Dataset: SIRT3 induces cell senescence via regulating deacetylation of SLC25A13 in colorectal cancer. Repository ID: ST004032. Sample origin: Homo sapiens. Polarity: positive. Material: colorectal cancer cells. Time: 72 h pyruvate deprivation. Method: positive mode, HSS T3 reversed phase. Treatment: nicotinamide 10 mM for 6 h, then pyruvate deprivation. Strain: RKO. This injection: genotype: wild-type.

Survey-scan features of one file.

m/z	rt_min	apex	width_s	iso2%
659.7443	9.79	4.0e5	20	-
769.3296	9.79	3.9e5	11	-
182.1167	9.81	1.7e6	5	-
228.1219	9.81	1.7e6	5	-
288.2517	9.83	3.6e5	4	-
669.2008	9.83	3.0e5	8	-
403.0902	9.84	4.7e5	10	-
219.1733	9.84	3.3e5	188	-
167.1059	9.87	5.6e5	7	-
148.0597	9.87	4.8e5	145	-
316.2829	9.87	3.3e5	5	-
558.2450	9.89	2.4e6	6	-
202.0523	9.89	6.2e5	5	-
211.1682	9.89	4.0e5	6	-
659.6673	9.91	4.4e5	15	-
99.0137	9.91	3.4e5	16	-
361.1408	9.91	3.1e5	4	-
155.9927	9.91	3.1e5	12	-
183.0772	9.92	1.7e6	6	-
604.3229	9.92	9.5e5	12	-
857.5657	9.92	4.7e5	18	-
705.1356	9.92	4.5e5	19	-
705.3864	9.92	3.2e5	15	-
129.1269	9.94	6.0e5	8	-
452.1825	9.94	4.4e5	5	-
284.0879	9.94	4.3e5	5	-
262.1060	9.96	2.5e6	5	-
216.1009	9.96	1.2e6	5	-
260.2570	9.96	8.2e5	5	-
273.1341	9.96	7.7e5	5	-
308.0893	9.97	6.2e5	7	-
659.8982	9.97	3.6e5	16	-
302.3037	9.97	3.5e5	7	-
302.1367	9.97	3.3e5	4	-
484.1548	9.97	3.2e5	4	-
225.0139	9.99	5.7e5	5	-
293.1035	9.99	4.8e5	5	-
212.1634	10.01	2.1e6	6	-
230.1739	10.01	1.7e6	6	-
252.1557	10.01	9.2e5	5	-
110.5214	10.01	8.2e5	7	-
145.1216	10.01	3.3e5	9	-
769.4200	10.01	3.3e5	14	-
418.2599	10.02	3.4e5	6	-
359.2342	10.04	3.0e6	8	-
180.1209	10.04	2.1e6	8	-
372.7304	10.04	4.8e5	6	-
279.2027	10.05	1.5e6	6	-
262.0730	10.05	1.3e6	9	-
240.1945	10.05	8.2e5	5	-
348.3089	10.05	3.7e5	4	-
302.2783	10.05	3.2e5	4	-
779.9702	10.05	3.0e5	14	-
90.5070	10.07	8.1e5	32	-
302.2674	10.07	4.9e5	4	-
284.0547	10.07	4.7e5	7	-
99.0137	10.07	3.9e5	9	-
232.1354	10.07	3.4e5	10	-
269.1998	10.09	3.6e6	5	-
268.1921	10.09	4.8e5	5	-
131.9737	10.09	4.0e5	5	-
130.5211	10.09	3.3e5	19	-
195.1595	10.10	1.3e6	5	-
425.1354	10.10	4.1e5	6	-
340.1558	10.12	2.6e6	5	-
372.1819	10.12	8.8e5	5	-
181.1578	10.12	5.5e5	5	-
304.2829	10.12	5.0e5	4	-
769.0561	10.12	3.1e5	13	-
238.1764	10.13	1.3e6	5	-
198.1843	10.13	9.8e5	6	-
120.0652	10.13	5.3e5	124	-
163.1473	10.13	3.6e5	5	-
261.2523	10.13	3.3e5	4	-
714.8884	10.15	5.2e5	16	-
200.1635	10.15	4.7e5	6	-
292.2043	10.17	4.6e5	4	-
460.3241	10.17	3.2e5	4	-
271.2729	10.18	6.7e5	5	-
252.1214	10.18	5.9e5	4	-
779.3312	10.18	5.0e5	12	-
367.2668	10.18	3.9e5	9	-
308.0895	10.20	7.3e5	11	-
384.2935	10.20	4.3e5	7	-
180.0646	10.20	3.6e5	50	-
296.2546	10.22	1.2e6	5	-
705.3022	10.22	7.6e5	12	-
285.2877	10.22	6.5e5	4	-
88.0217	10.22	4.0e5	4	-
350.3035	10.22	3.8e5	8	-
275.2700	10.23	2.3e6	7	-
260.1669	10.23	1.7e6	4	-
178.0346	10.23	1.3e6	6	-
256.2622	10.23	1.1e6	6	-
378.3193	10.23	6.5e5	5	-
221.1525	10.23	3.8e5	55	-
301.2832	10.25	3.5e6	5	-
528.2348	10.25	2.6e6	6	-
274.4164	10.25	7.4e5	5	-
779.7864	10.25	5.1e5	8	-
769.3283	10.25	5.1e5	7	-
141.0903	10.25	3.4e5	113	-
85.0479	10.25	3.1e5	85	-
334.2932	10.26	2.8e6	5	-
466.1982	10.26	1.5e6	6	-
659.8986	10.26	5.2e5	8	-
714.9726	10.26	4.5e5	5	-
112.9665	10.26	3.9e5	62	-
362.3244	10.28	1.5e6	6	-
79.0419	10.28	4.0e5	72	-
1048.8192	10.30	8.8e5	10	-
242.2463	10.30	4.1e5	7	-
228.1218	10.30	4.0e5	8	-
460.1897	10.30	3.5e5	5	-
186.2207	10.31	3.2e6	5	-
839.6569	10.31	1.9e6	8	-
1049.0695	10.31	1.4e6	9	-
839.2565	10.31	1.2e6	9	-
839.8582	10.31	8.7e5	7	-
182.1167	10.31	6.2e5	8	-
840.0575	10.31	5.5e5	9	-
604.3224	10.31	3.1e5	13	-
316.2828	10.33	1.9e6	5	-
1049.5706	10.33	8.4e5	7	-
1048.5674	10.33	5.6e5	9	-
380.1617	10.33	4.4e5	4	-
217.1423	10.33	4.3e5	4	-
236.0416	10.34	7.2e5	5	-
99.0137	10.34	6.9e5	4	-
172.9555	10.34	6.7e5	5	-
302.2131	10.34	6.3e5	4	-
267.1241	10.34	4.6e5	11	-
112.5194	10.34	4.5e5	14	-
153.1266	10.34	4.4e5	72	-
176.0697	10.36	4.1e6	6	-
357.0858	10.36	2.7e6	5	-
254.2464	10.36	2.2e6	8	-
839.4570	10.36	1.3e6	9	-
288.2516	10.36	1.1e6	6	-
215.5285	10.36	8.1e5	4	-
114.0369	10.36	8.0e5	6	-
262.1059	10.36	4.0e5	6	-
839.0567	10.36	3.7e5	8	-
529.3680	10.37	3.6e6	5	-
152.0699	10.37	3.6e5	67	-
198.1842	10.39	3.9e6	5	-
163.1473	10.39	1.1e6	5	-
245.1736	10.39	9.7e5	5	-
714.5552	10.39	7.5e5	7	-
181.1577	10.39	7.2e5	6	-
256.1317	10.39	6.5e5	5	-
440.3015	10.39	6.1e5	29	-
282.1450	10.39	5.2e5	6	-
227.1629	10.39	4.9e5	5	-
209.1526	10.39	4.7e5	8	-
295.2251	10.39	4.1e5	6	-
289.2469	10.41	2.7e6	6	-
180.1737	10.41	2.7e6	5	-
382.1520	10.41	2.2e6	6	-
208.1686	10.41	7.9e5	6	-
500.1823	10.41	7.2e5	5	-
124.1116	10.41	4.2e5	4	-
255.2496	10.41	4.0e5	7	-
348.2725	10.41	3.3e5	6	-
121.1008	10.41	3.2e5	76	-
200.2362	10.42	1.8e6	5	-
337.1938	10.42	4.3e5	11	-
132.0762	10.42	3.0e5	25	-
414.3302	10.44	3.4e6	5	-
418.3866	10.44	1.2e6	4	-
334.2932	10.44	6.4e5	4	-
125.0956	10.44	4.3e5	19	-
112.5192	10.44	3.9e5	7	-
546.3526	10.44	3.5e5	43	-
353.2280	10.44	3.2e5	7	-
528.1770	10.45	2.5e6	15	-
180.1009	10.45	1.0e6	6	-
258.2777	10.45	9.7e5	5	-
705.1352	10.45	3.7e5	7	-
462.3399	10.47	1.1e6	7	-
550.1589	10.47	4.4e5	13	-
169.0487	10.47	3.1e5	5	-
331.2824	10.48	1.9e6	23	-
94.0452	10.48	7.1e5	71	-
346.3295	10.50	7.0e5	4	-
477.2651	10.50	4.1e5	10	-
93.0699	10.50	3.5e5	46	-
260.2358	10.50	3.5e5	4	-
244.2621	10.52	3.5e6	5	-
304.2828	10.52	2.2e6	5	-
214.2518	10.52	9.0e5	6	-
257.1304	10.52	7.7e5	5	-
151.1110	10.52	4.7e5	14	-
133.1006	10.52	3.5e5	19	-
687.2112	10.53	2.9e6	9	13
276.2670	10.53	9.7e5	7	-
353.1145	10.53	9.6e5	13	-
169.0599	10.53	6.3e5	6	-
216.0678	10.55	1.3e6	6	-
529.1804	10.55	7.4e5	15	-
467.1653	10.55	5.2e5	6	-
99.0136	10.55	4.5e5	8	-
445.1832	10.56	1.8e6	6	-
169.1214	10.58	3.5e5	15	-
431.2040	10.59	2.4e6	6	-
286.2724	10.59	2.2e6	8	-
448.2304	10.59	1.9e6	12	-
476.2619	10.59	1.1e6	8	-
194.1166	10.59	7.2e5	6	-
274.1820	10.59	4.3e5	4	-
453.1857	10.61	1.5e6	6	-
313.2718	10.61	9.2e5	35	-
234.1308	10.61	4.8e5	6	-
469.1598	10.61	4.1e5	9	-
239.2356	10.61	3.8e5	46	-
183.9877	10.63	8.2e5	7	-
466.3271	10.63	7.6e5	45	-
460.2772	10.63	3.4e5	36	-
119.0851	10.64	1.8e6	7	-
214.1790	10.64	7.9e5	8	-
268.2620	10.64	7.7e5	6	-
243.2052	10.64	7.6e5	4	-
496.2994	10.64	3.2e5	6	-
122.0960	10.66	2.7e6	52	-
167.9928	10.66	8.3e5	4	-
462.2096	10.67	8.9e5	6	-
445.1832	10.69	2.8e6	5	-
75.5752	10.69	5.0e5	4	-
255.2304	10.69	4.4e5	82	-
117.9592	10.69	3.9e5	65	-
111.0551	10.69	3.0e5	72	-
346.3295	10.70	4.1e6	5	-
659.4009	10.70	2.4e6	9	-
233.1093	10.70	6.7e5	5	-
432.3297	10.70	3.2e5	8	-
329.3142	10.72	1.2e6	5	-
581.3051	10.72	5.5e5	58	-
330.2441	10.72	3.4e5	14	-
115.9638	10.73	9.0e5	95	-
240.2308	10.73	7.1e5	5	-
365.2756	10.73	4.6e5	4	-
195.1370	10.73	3.1e5	8	-
476.2622	10.75	3.9e5	4	-
204.0857	10.75	3.2e5	113	-
258.2049	10.76	6.5e5	5	-
284.9596	10.76	6.4e5	5	-
286.9565	10.76	6.4e5	5	-
207.0940	10.76	4.7e5	4	-
240.1944	10.76	4.6e5	4	-
307.2338	10.76	4.6e5	4	-
84.0830	10.76	4.4e5	7	-
289.0464	10.76	3.6e5	5	-
429.1884	10.78	3.0e6	5	-
285.2519	10.78	1.7e6	5	-
297.1316	10.78	1.0e6	6	-
214.2517	10.78	8.1e5	6	-
188.1060	10.78	7.8e5	5	-
643.2212	10.78	4.6e5	14	-
496.3678	10.78	3.9e5	10	-
108.5174	10.78	3.7e5	56	-
534.2931	10.78	3.6e5	13	-
431.0925	10.78	3.6e5	20	-
142.0856	10.78	3.1e5	73	-
172.0959	10.78	3.0e5	43	-
338.2588	10.80	1.2e6	10	45
151.0746	10.80	4.3e5	10	-
123.0801	10.81	6.4e5	41	-
625.5153	10.81	4.5e5	89	-
518.3190	10.83	3.8e6	15	-
195.0642	10.83	1.9e6	6	-
270.3140	10.83	1.4e6	5	-
296.6464	10.83	1.0e6	16	-
317.6581	10.83	7.5e5	17	-
98.0136	10.83	7.2e5	79	-
306.1501	10.83	6.8e5	17	-
255.1577	10.83	3.6e5	5	-
523.2968	10.83	3.5e5	9	-
317.3226	10.84	7.4e5	8	-
130.5211	10.84	5.2e5	52	-
140.0699	10.84	4.3e5	59	-
328.3190	10.84	3.0e5	5	-
272.2932	10.86	8.6e5	7	-
289.6395	10.86	3.5e5	10	-
478.3263	10.86	3.2e5	19	-
237.1727	10.86	3.0e5	7	-
80.0497	10.88	4.3e6	14	-
416.1526	10.88	1.1e6	21	-
519.3223	10.88	1.1e6	14	-
288.2515	10.88	5.0e5	4	-
444.1839	10.88	4.9e5	20	-
325.1669	10.88	4.8e5	7	-
399.1261	10.88	4.2e5	19	-
160.9828	10.88	3.2e5	35	-
284.2931	10.89	4.7e6	6	-
122.0960	10.89	3.3e6	16	-
447.1988	10.89	2.1e6	6	-
470.2855	10.89	1.1e6	6	-
421.1080	10.89	1.1e6	20	-
342.2983	10.89	1.1e6	5	-
469.1808	10.89	6.7e5	5	-
133.0641	10.89	6.5e5	12	-
112.5194	10.89	6.4e5	27	-
286.3087	10.89	6.2e5	5	-
473.3383	10.89	5.9e5	10	-
266.2827	10.89	3.4e5	4	-
307.1477	10.89	3.2e5	12	-
201.1475	10.89	3.0e5	7	-
316.3192	10.91	3.7e6	9	-
296.1447	10.91	3.3e6	16	-
288.6391	10.91	9.3e5	7	-
97.5144	10.91	8.4e5	11	-
228.2674	10.91	7.3e5	5	-
316.6579	10.91	6.3e5	16	-
165.9821	10.91	6.0e5	87	-
99.0137	10.91	5.9e5	5	-
178.9898	10.91	5.7e5	22	-
166.9899	10.91	4.3e5	36	-
163.9897	10.91	4.2e5	16	-
213.9817	10.91	3.9e5	11	-
180.9888	10.91	3.6e5	7	-
181.9873	10.91	3.5e5	48	-
187.9995	10.91	3.4e5	7	-
372.3086	10.92	2.0e6	4	-
99.5122	10.92	1.3e6	92	-
195.9925	10.92	5.6e5	61	-
440.2749	10.92	5.5e5	5	-
261.1697	10.92	5.2e5	5	-
139.1111	10.92	4.8e5	68	-
512.3319	10.94	1.8e6	5	-
326.2130	10.94	9.6e5	5	-
236.1399	10.94	9.0e5	5	-
306.2773	10.94	7.6e5	4	-
412.3034	10.94	7.1e5	5	-
244.2258	10.94	5.4e5	4	-
271.1526	10.94	4.2e5	5	-
210.1841	10.94	3.2e5	7	-
186.0904	10.95	4.5e6	5	-
91.0543	10.95	2.6e6	4	-
332.3140	10.95	7.3e5	5	-
212.2361	10.95	7.1e5	4	-
342.7779	10.95	3.4e5	6	-
317.1943	10.95	3.2e5	4	-
96.8412	10.97	6.3e5	18	-
789.5423	10.97	4.0e5	67	-
185.0826	10.97	3.9e5	4	-
84.0446	10.98	4.0e6	67	-
313.2355	10.98	7.2e5	8	-
511.3005	10.98	3.4e5	77	-
184.0751	10.98	3.1e5	4	-
160.0960	10.98	3.0e5	65	-
256.2984	11.00	3.0e6	6	-
345.0850	11.00	2.9e6	6	-
88.0217	11.00	1.8e6	5	-
314.3037	11.00	5.5e5	8	-
352.3050	11.01	4.6e6	4	-
113.0165	11.01	1.4e6	76	-
95.0856	11.01	1.2e6	17	-
190.0489	11.01	9.9e5	5	-
435.1648	11.01	9.7e5	5	-
599.3157	11.01	5.4e5	76	-
155.1535	11.01	5.2e5	9	-
437.1625	11.01	4.6e5	5	-
188.1224	11.01	3.4e5	4	-
193.1578	11.03	1.8e6	7	-
211.1682	11.03	1.8e6	7	-
398.3242	11.03	1.5e6	5	-
354.3346	11.03	1.2e6	6	-
440.3118	11.03	1.1e6	19	-
133.1006	11.03	3.2e5	12	-
205.0849	11.03	3.0e5	8	-
411.3560	11.03	3.0e5	4	-
273.2521	11.04	2.2e6	7	-
175.1473	11.04	1.3e6	7	-
272.2570	11.04	6.9e5	5	-
245.1735	11.04	4.2e5	5	-
229.1788	11.04	4.1e5	6	-
701.2124	11.04	3.7e5	9	-
135.1162	11.04	3.7e5	54	-
358.2755	11.06	4.4e5	5	-
696.2571	11.06	3.9e5	11	-
478.2904	11.06	3.4e5	34	-
772.9327	11.06	3.2e5	41	-
260.1664	11.07	4.1e6	15	-
156.9899	11.07	3.6e6	97	41
112.5195	11.07	8.1e5	43	-
171.0756	11.07	4.5e5	76	-
294.2025	11.07	4.2e5	4	-
150.0907	11.07	3.3e5	5	-
272.2205	11.09	2.4e6	6	-
382.2332	11.09	1.8e6	5	-
254.2100	11.09	1.6e6	6	-
374.3608	11.10	1.6e6	4	-
424.2434	11.10	1.2e6	5	-
279.0918	11.10	1.1e6	5	-
242.2101	11.10	9.9e5	4	-
426.2954	11.10	5.2e5	4	-
238.2153	11.10	4.2e5	5	-
288.1425	11.12	1.2e6	5	-
529.3543	11.12	8.6e5	8	-
123.1164	11.12	7.9e5	6	-
